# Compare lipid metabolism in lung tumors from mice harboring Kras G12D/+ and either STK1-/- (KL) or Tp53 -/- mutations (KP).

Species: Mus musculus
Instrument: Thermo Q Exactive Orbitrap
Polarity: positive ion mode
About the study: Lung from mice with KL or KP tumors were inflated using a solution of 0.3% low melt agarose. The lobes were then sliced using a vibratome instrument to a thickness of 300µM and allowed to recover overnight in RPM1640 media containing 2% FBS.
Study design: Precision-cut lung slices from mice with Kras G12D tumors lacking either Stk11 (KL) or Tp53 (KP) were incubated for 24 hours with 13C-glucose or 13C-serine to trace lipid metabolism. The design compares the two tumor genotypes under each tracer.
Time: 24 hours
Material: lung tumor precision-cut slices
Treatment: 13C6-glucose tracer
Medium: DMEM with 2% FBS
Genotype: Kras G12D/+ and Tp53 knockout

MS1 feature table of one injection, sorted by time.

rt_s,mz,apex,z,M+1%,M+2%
989,806.723,5.3e6,1,55,14
989,849.694,4.3e6,-,-,-
989,932.807,1.1e6,-,-,-
989,603.534,9.2e5,-,-,-
989,851.699,8.5e5,-,-,-
990,914.837,1.4e6,-,-,-
990,907.753,4.4e6,-,-,-
990,931.805,1.2e6,-,-,-
991,922.724,2.0e6,-,-,-
991,904.804,7.0e6,1,37,27
991,563.539,2.2e6,-,-,-
992,953.817,4.7e6,-,-,-
992,923.728,1.1e6,1,37,-
993,919.715,1.7e6,-,-,-
993,650.644,1.2e6,-,-,-
993,648.628,1.2e6,-,-,-
993,816.702,1.0e6,-,-,-
993,564.542,9.5e5,-,-,-
993,814.688,8.7e5,-,-,-
993,703.574,8.5e5,-,-,-
993,718.574,7.5e5,-,-,-
993,786.601,7.3e5,-,-,-
993,736.575,6.8e5,-,-,-
994,940.808,7.1e5,-,-,-
994,1476.996,1.3e6,-,-,-
994,774.666,1.1e6,-,-,-
995,1471.037,3.0e6,1,88,47
995,1454.011,2.4e6,1,91,-
995,978.826,7.7e5,-,-,-
995,585.524,7.5e5,-,-,-
995,928.795,6.9e5,-,-,-
995,977.756,1.5e6,1,78,-
995,523.472,8.7e5,-,-,-
996,907.841,7.6e6,1,63,-
996,903.740,6.8e6,1,61,23
996,537.524,3.7e6,-,-,-
996,773.662,2.0e6,-,-,-
996,1475.993,1.6e6,-,-,-
996,983.872,1.2e6,-,-,-
996,1001.825,8.8e5,-,-,-
